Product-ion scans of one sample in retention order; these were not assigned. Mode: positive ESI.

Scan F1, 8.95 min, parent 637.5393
375.241;4
357.231;28
340.224;4
339.221;29
338.274;21
337.271;100
324.259;8
323.255;44
321.210;6

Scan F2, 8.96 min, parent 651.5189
354.190;3
352.254;22
351.250;100
338.275;10
337.271;38
337.180;3
336.176;9
323.255;12

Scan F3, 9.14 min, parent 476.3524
458.338;11
441.333;5
440.326;15
205.123;11
191.107;3
166.096;12
165.091;100
164.083;16

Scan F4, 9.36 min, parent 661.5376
364.292;3
363.287;19
322.246;19
321.239;100

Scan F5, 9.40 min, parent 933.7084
637.461;8
636.459;36
635.455;100
373.225;8
356.219;6
355.215;32
337.205;9

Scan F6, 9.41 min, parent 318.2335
309.206;56
307.193;37
261.101;38
253.256;60
243.087;55
237.140;35
219.126;65
217.074;37
207.089;41
201.043;41
199.101;44
193.164;34
189.081;35
147.117;80
142.139;44
141.126;100
135.114;36
123.123;42
114.064;35
109.101;53
97.099;35
95.048;54

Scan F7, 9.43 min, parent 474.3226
197.065;10
196.061;100
179.051;5
178.049;58
160.040;21
153.043;5
134.059;9
132.043;6

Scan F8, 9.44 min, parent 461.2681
461.264;32
444.356;6
443.257;3
427.359;5
426.347;13
355.218;4
314.284;5
313.273;19
231.140;4
223.035;6
217.123;3
205.124;11
203.107;6
189.091;3
177.089;4
166.094;7
165.092;100
164.083;11
148.997;8
137.099;3
122.073;3

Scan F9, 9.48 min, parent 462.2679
462.269;6
444.356;6
426.352;11
353.265;4
314.278;5
313.273;13
223.026;6
217.119;4
205.121;10
203.107;6
189.091;3
166.096;9
165.091;100
165.064;6
164.082;10
148.999;8
137.093;3

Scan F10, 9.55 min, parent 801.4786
801.475;100
799.454;27
552.284;3
551.280;6
549.266;3
519.306;3
493.257;2
492.274;8
491.259;12
491.189;3
473.258;3
355.220;6
335.263;3
333.201;7
331.193;2
313.263;3
297.135;3
184.071;4
146.972;2

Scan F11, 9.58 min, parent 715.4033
715.400;100
587.388;3
492.265;6
491.259;27
486.369;4
465.209;12
377.270;12
363.278;4
359.221;8
351.185;7
335.254;3
307.280;4
307.227;5
306.278;11
295.103;3
281.173;4
251.140;3
247.132;6
233.188;3
233.153;3
203.049;3
187.120;4

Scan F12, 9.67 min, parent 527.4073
378.240;7
377.234;49
359.269;4
359.221;4
358.765;24
358.264;44
335.225;7
321.279;6
210.132;5
199.129;4
198.127;52
191.117;6
190.127;5
189.122;100
173.024;4
168.116;5
149.131;6
135.115;4
116.985;9
109.102;5
98.976;24
95.086;6

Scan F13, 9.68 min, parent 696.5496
377.235;8
362.274;9
361.271;100
359.266;7
358.765;29
358.263;60
198.127;15
189.122;19

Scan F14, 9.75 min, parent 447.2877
205.124;3
196.060;11
178.045;5
166.095;13
165.091;100
160.036;3
155.009;4
137.095;5

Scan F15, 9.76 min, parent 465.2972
465.299;7
445.357;6
444.358;13
357.268;4
341.293;6
340.290;8
339.289;66
315.231;5
299.133;6
265.245;8
205.123;16
191.001;5
188.075;4
184.078;6
166.095;7
165.091;100
164.078;5
155.007;10
121.105;11
98.983;8
95.084;6
93.072;7

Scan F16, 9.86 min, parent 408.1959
353.178;7
337.206;6
336.173;17
335.164;100
334.155;13
333.150;39
331.137;10
329.113;6
295.088;7
284.116;5
283.111;7
267.068;5
227.052;5
213.036;5
195.070;6
175.144;5
169.014;7
158.106;5
146.971;7
144.959;7
128.963;5
105.070;6

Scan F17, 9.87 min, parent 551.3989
393.236;9
374.258;12
369.334;5
355.215;4
338.279;4
338.205;14
337.272;11
337.204;100
320.198;5
319.192;37
263.237;13
243.142;4
223.049;5
197.120;27
167.024;12
161.133;4
149.011;19
147.118;4
135.118;4
131.001;26
123.115;6
95.087;7

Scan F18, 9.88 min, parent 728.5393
393.229;5
378.268;11
377.264;100
375.258;6
374.758;21
374.256;38
338.206;4
337.268;5
337.203;16
319.193;7
263.237;8
197.118;10

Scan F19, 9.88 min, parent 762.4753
760.431;9
759.425;16
469.279;4
409.204;5
408.196;4
378.182;5
367.172;3
353.174;4
349.164;4
337.270;12
336.168;17
335.165;100
334.159;20
333.167;5
307.222;8
275.197;4
256.074;4
184.072;22

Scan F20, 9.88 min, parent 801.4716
801.470;100
799.465;6
551.285;10
492.267;7
491.259;18
413.195;17
412.204;11
411.204;46
409.193;13
408.200;7
337.270;15
335.165;12
334.166;6
333.196;6
313.092;7
307.217;6
299.077;8
257.029;5
231.010;7
229.036;5
209.082;5
184.950;9

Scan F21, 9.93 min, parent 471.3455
471.340;100
327.277;1
322.276;4
321.273;10
236.147;1
213.085;2
187.133;2
173.053;3
163.066;1
145.104;1
109.106;1
107.085;1

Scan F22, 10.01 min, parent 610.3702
334.152;24
333.145;41
332.141;100
331.132;17
330.125;59
329.120;9
328.112;17
303.104;19
301.089;9
290.096;10
289.082;14
287.070;11
284.123;9
282.090;10
277.085;9
276.078;12
264.076;11
262.063;9
255.062;15
244.084;9
242.071;12
165.971;10

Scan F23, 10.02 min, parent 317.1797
317.175;100
297.137;4
279.125;8
257.105;5
245.107;7
239.084;3
221.060;3
217.070;6
205.043;3
203.057;6
187.111;6
187.036;3
171.033;5
165.010;5
149.020;3
147.078;5
146.994;8
137.028;4
131.089;4
128.984;7
110.974;6
95.088;5

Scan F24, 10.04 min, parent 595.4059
336.191;10
335.186;39
318.179;21
317.177;100

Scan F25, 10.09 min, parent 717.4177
717.409;100
715.449;5
640.252;6
520.296;14
519.291;20
509.246;5
461.234;5
439.195;17
408.172;5
407.234;5
375.253;18
367.187;5
365.134;5
363.281;5
212.149;5
184.076;5
177.007;6
136.115;5

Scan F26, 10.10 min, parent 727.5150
725.439;11
376.251;24
375.248;100

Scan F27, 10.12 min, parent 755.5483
404.281;13
403.280;25
377.257;5
376.252;28
375.248;100
184.072;28

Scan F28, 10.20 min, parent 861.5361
861.536;100
859.524;5
802.478;6
801.465;9
583.315;9
519.291;14
483.356;4
480.322;4
366.228;3
365.230;10
293.055;3
217.034;3
184.069;3
140.993;3

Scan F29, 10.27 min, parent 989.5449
989.548;100
711.326;9
682.338;7
681.320;5
375.262;6
211.075;6
121.096;5

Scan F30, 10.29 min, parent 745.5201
403.284;3
394.268;6
393.262;22
376.252;30
375.251;100
293.251;4
262.180;3

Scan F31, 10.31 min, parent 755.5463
404.284;15
403.281;62
401.265;12
376.254;24
375.250;100
184.073;5
125.021;4

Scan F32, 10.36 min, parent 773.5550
404.288;7
403.281;30
402.267;8
401.265;24
394.265;17
393.261;100
333.234;3

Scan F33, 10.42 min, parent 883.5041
883.501;100
721.451;5
660.374;2
659.358;4
628.260;2
627.256;8
589.228;1
572.457;1
501.162;1
494.167;1
465.219;1
407.152;1
399.224;1
297.080;2
277.126;1
207.136;1
109.030;1

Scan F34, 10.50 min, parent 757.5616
403.271;4
402.269;26
401.266;100
380.285;6
379.282;22
184.073;7

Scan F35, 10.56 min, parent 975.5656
975.563;100
813.519;3
715.308;1
698.353;2
697.344;5
682.351;3
681.347;5
643.997;1
540.653;1
443.123;1
418.226;1
401.154;1
335.269;1
277.223;1
149.132;1

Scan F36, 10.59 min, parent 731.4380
731.434;100
521.309;3
520.302;4
519.284;16
454.224;5
453.211;19
402.275;4
401.267;29
378.263;3
377.268;4
374.310;5
355.136;4
353.162;7
351.209;4
335.267;3
287.125;4
269.182;3
263.132;3
235.136;4
184.072;5
121.102;3
112.077;3

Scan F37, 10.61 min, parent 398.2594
376.226;23
375.223;82
358.219;21
357.211;48
333.209;54
315.200;14
209.119;12
201.007;14
173.011;14
167.111;12
145.099;17
140.987;16
135.116;12
134.999;13
133.102;16
125.019;22
119.084;14
116.986;15
113.059;100
107.083;14
98.975;60
95.049;21

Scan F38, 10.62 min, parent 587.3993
558.021;15
477.246;6
417.231;18
399.256;8
399.219;17
398.764;7
398.257;20
376.226;24
375.220;72
361.205;10
357.211;34
333.210;16
301.254;6
219.018;10
218.126;52
210.120;6
209.121;100
197.118;10
188.112;8
179.109;6
113.059;11
95.050;7

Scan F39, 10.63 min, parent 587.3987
558.020;13
417.228;26
399.224;27
398.758;14
398.256;16
376.223;15
375.221;65
361.202;14
358.212;5
357.211;35
333.205;17
219.018;9
218.125;44
210.121;9
209.119;100
201.007;6
197.118;5
188.117;6
177.007;5
113.061;24
109.100;6
98.977;10

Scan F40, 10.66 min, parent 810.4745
607.409;8
606.410;20
605.391;8
492.212;13
434.213;11
433.297;8
433.203;30
432.197;8
415.196;13
374.182;30
373.182;100
372.178;25
371.182;9
363.162;9
362.153;23
349.178;14
336.261;7
332.179;10
331.170;23
330.161;26
301.255;28
184.074;57

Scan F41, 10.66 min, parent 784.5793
406.299;5
405.297;23
403.272;19
402.269;48
401.265;100

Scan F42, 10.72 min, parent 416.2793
400.299;4
250.114;3
232.095;5
218.084;3
205.121;7
191.108;4
180.031;4
177.090;4
166.092;5
165.091;100
164.083;12
154.052;7
152.036;8
149.097;4
137.098;3
136.039;18
119.085;5
109.102;5

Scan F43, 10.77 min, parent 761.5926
407.301;4
406.301;24
405.298;100
403.272;3
402.270;11
401.265;11
380.282;11
379.281;47
377.268;10
184.073;23

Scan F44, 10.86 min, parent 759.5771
406.300;20
405.297;100
401.265;4
379.280;11
378.268;11
377.266;52
184.074;10

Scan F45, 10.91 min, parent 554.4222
413.261;10
397.258;5
395.246;23
376.772;11
376.278;5
357.229;9
351.223;9
340.222;25
339.287;8
339.220;100
321.210;26
301.138;5
265.254;16
245.155;5
223.045;20
207.138;5
198.122;7
191.022;5
163.151;6
149.011;18
130.992;6
95.085;5

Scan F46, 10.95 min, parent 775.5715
420.278;22
419.277;100
401.264;3
380.288;6
379.281;28
377.265;7
359.254;4

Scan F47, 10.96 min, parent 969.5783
969.578;100
808.517;4
713.332;10
659.362;7
613.141;4
609.465;4
584.289;5
410.207;9
354.188;10
337.182;9
336.172;23
335.174;9
334.155;8
253.058;5
163.143;5
123.041;6
97.104;4

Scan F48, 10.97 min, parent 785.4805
785.480;100
609.452;3
536.298;2
535.295;7
519.284;4
507.268;2
492.266;5
491.261;15
429.291;3
406.303;2
405.297;10
404.288;8
403.282;15
402.273;4
401.268;14
349.237;3
335.260;6
275.198;4
185.076;5
184.073;45
133.098;3
123.041;2

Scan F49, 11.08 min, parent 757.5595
405.288;3
404.285;27
403.281;100
378.268;11
377.266;47
184.073;21

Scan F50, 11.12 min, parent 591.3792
419.250;16
402.237;22
401.232;40
400.769;24
400.264;23
377.237;49
360.231;16
359.226;100
333.171;14
322.284;11
321.280;38
307.155;16
303.269;10
289.145;17
279.224;11
277.251;14
277.217;15
219.128;17
210.128;55
201.004;16
159.118;11
158.998;22

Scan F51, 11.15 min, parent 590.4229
419.246;19
402.240;11
401.237;42
400.772;8
400.274;24
378.240;11
377.235;50
363.220;5
360.228;21
359.224;90
335.225;13
322.279;6
321.280;28
303.267;5
219.133;21
219.020;9
211.130;7
210.128;100
198.127;6
189.123;9
177.006;5
98.976;8

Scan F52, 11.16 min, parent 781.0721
404.285;15
403.281;100
401.277;3
400.775;11
400.273;20
210.127;7

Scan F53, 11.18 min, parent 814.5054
610.438;9
497.314;8
494.234;7
436.223;10
435.220;27
434.211;7
418.211;8
417.208;27
376.202;21
375.197;100
374.190;38
373.202;6
367.139;4
364.168;10
351.197;9
335.261;4
333.182;14
332.179;40
317.115;4
303.267;6
278.093;6
184.075;6

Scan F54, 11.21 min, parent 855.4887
440.222;12
439.215;39
438.221;25
437.219;100
403.285;8
378.205;6
377.197;12
375.199;7
374.201;6
351.201;9
349.203;16
339.111;16
337.180;7
335.190;12
297.062;6
285.044;5
283.048;10
269.031;9
251.093;5
237.081;8
213.045;5
199.037;6

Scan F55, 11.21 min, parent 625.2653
623.033;30
622.030;100
558.016;5
541.009;4
540.006;16
477.989;6
475.995;4
455.988;3
393.971;4

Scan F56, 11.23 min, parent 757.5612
404.285;26
403.282;100
378.269;19
377.266;80
184.074;5

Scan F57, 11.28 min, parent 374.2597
369.229;34
352.218;50
351.228;41
295.263;23
278.252;25
277.247;68
239.093;24
231.003;24
206.119;31
187.028;33
175.028;36
159.010;23
138.093;48
131.002;38
125.023;28
124.026;22
113.059;100
99.980;24
98.979;71
95.050;69

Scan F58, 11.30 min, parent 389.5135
374.270;14
367.184;3
348.288;6
262.152;3
234.114;3
227.042;3
225.046;5
220.094;6
206.078;3
154.047;4
139.110;6
138.053;4
137.046;3
136.039;100
110.059;13
108.045;18
95.084;6
93.071;5
92.051;4

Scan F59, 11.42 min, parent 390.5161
374.272;22
348.284;8
346.205;6
345.209;5
239.237;6
220.097;9
179.000;5
176.972;10
171.002;6
165.090;12
164.033;8
154.051;11
138.057;7
137.044;5
136.039;100
134.958;5
110.065;8
108.044;22
77.038;5

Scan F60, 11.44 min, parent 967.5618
967.560;100
842.506;3
711.303;6
659.357;11
609.269;4
313.287;4
291.192;3

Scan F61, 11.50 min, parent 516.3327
414.297;4
257.248;4
239.080;7
238.071;61
197.083;9
196.059;21
179.051;10
178.050;100
173.010;3
161.041;8
160.040;82
144.056;6
135.064;6
134.060;32
132.044;13

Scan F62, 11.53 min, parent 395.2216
313.169;14
203.021;30
199.027;19
195.066;16
191.001;41
189.004;100
187.007;13
185.012;48
184.986;24
176.989;32
174.990;76
173.010;39
170.997;30
167.037;18
158.994;18
157.017;15
153.020;13
148.961;38
145.017;15
143.001;26
130.999;36
116.977;26

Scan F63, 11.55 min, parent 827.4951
827.491;100
825.462;4
747.022;3
551.270;5
550.268;2
549.263;16
520.276;3
519.290;14
447.305;4
446.298;21
445.292;65
405.283;3
404.283;17
403.280;51
385.273;13
381.302;3
341.302;9
335.264;3
331.188;3
184.074;3
183.042;8
125.022;11

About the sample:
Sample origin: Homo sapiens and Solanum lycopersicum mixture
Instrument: maXis
Preparation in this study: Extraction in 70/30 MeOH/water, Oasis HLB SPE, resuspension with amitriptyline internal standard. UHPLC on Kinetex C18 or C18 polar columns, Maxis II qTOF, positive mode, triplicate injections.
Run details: serum percent: 0; material: mixture of human serum (NIST SRM 1950), human fecal extracts and tomato seedling extract; extract: 70/30 methanol/water, SPE Oasis HLB
Dataset: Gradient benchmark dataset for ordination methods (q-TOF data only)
